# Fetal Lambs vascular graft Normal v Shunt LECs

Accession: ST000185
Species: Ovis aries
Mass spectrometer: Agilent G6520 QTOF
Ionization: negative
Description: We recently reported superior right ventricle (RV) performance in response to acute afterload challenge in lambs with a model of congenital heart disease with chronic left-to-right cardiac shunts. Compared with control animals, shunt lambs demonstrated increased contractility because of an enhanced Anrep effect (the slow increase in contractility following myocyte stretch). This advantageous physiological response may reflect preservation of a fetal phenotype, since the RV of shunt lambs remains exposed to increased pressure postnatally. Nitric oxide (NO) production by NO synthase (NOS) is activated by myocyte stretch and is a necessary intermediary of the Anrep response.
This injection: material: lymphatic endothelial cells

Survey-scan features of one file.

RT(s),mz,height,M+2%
312,902.988,1.9e3,-
312,788.981,1.8e3,-
312,818.950,1.7e3,-
312,898.957,1.7e3,-
312,968.968,1.6e3,-
312,1000.947,1.4e3,-
312,1008.930,1.4e3,-
312,954.940,1.3e3,-
313,427.046,4.0e3,-
313,379.019,4.0e3,-
313,649.045,3.6e3,-
313,307.056,3.2e3,-
313,503.123,3.1e3,-
313,585.120,2.5e3,-
313,634.068,2.5e3,-
313,881.005,2.4e3,-
313,394.038,2.0e3,-
313,563.074,1.7e3,-
313,297.015,1.7e3,-
313,856.952,1.6e3,-
313,892.958,1.6e3,-
313,994.941,1.6e3,-
313,908.960,1.6e3,-
313,130.124,1.5e3,-
314,389.057,4.5e3,-
314,339.121,4.0e3,-
314,196.102,3.9e3,-
314,471.052,3.5e3,-
314,461.020,3.3e3,-
314,279.278,3.3e3,-
314,331.088,2.9e3,-
314,589.023,2.8e3,-
314,411.026,2.8e3,-
314,866.022,2.7e3,-
314,490.968,2.6e3,-
314,517.056,2.5e3,-
314,261.029,2.4e3,-
314,275.058,2.4e3,-
314,752.997,2.0e3,-
314,269.004,1.8e3,-
314,146.039,1.8e3,-
314,884.970,1.5e3,-
314,918.956,1.4e3,-
315,167.086,4.6e3,-
315,570.971,3.8e3,-
315,500.083,3.2e3,-
315,192.110,3.1e3,-
315,451.066,2.8e3,-
315,369.067,2.5e3,-
315,830.965,2.3e3,-
315,922.944,1.9e3,-
315,683.003,1.7e3,-
315,794.921,1.7e3,-
315,812.957,1.6e3,-
315,436.968,1.4e3,-
316,639.026,4.3e3,-
316,351.006,3.7e3,-
316,326.963,2.4e3,-
316,515.063,2.2e3,-
316,561.073,2.2e3,-
316,667.114,2.0e3,-
316,810.937,2.0e3,-
316,224.069,2.0e3,-
316,274.115,1.9e3,-
316,185.004,1.9e3,-
316,778.991,1.9e3,-
316,834.963,1.7e3,-
316,250.070,1.5e3,-
317,258.975,4.2e3,-
317,336.078,2.9e3,-
317,451.057,2.6e3,-
317,408.962,2.5e3,-
317,239.120,2.5e3,-
317,157.165,2.3e3,-
317,399.073,1.6e3,-
317,674.959,1.6e3,-
317,703.022,1.6e3,-
317,60.050,1.5e3,-
317,664.070,1.5e3,-
318,241.014,4.8e3,-
318,586.990,4.7e3,-
318,395.031,4.0e3,-
318,721.028,2.9e3,-
318,671.012,2.7e3,-
318,371.105,2.5e3,-
318,808.930,2.4e3,-
318,175.084,2.3e3,-
318,582.080,2.2e3,-
318,482.973,1.9e3,-
318,712.921,1.8e3,-
318,838.932,1.6e3,-
319,567.049,4.8e3,-
319,406.965,4.0e3,-
319,258.123,2.9e3,-
319,572.961,2.6e3,-
319,201.017,2.5e3,-
319,734.948,2.4e3,-
319,156.070,1.9e3,-
319,419.070,1.5e3,-
320,421.124,3.9e3,-
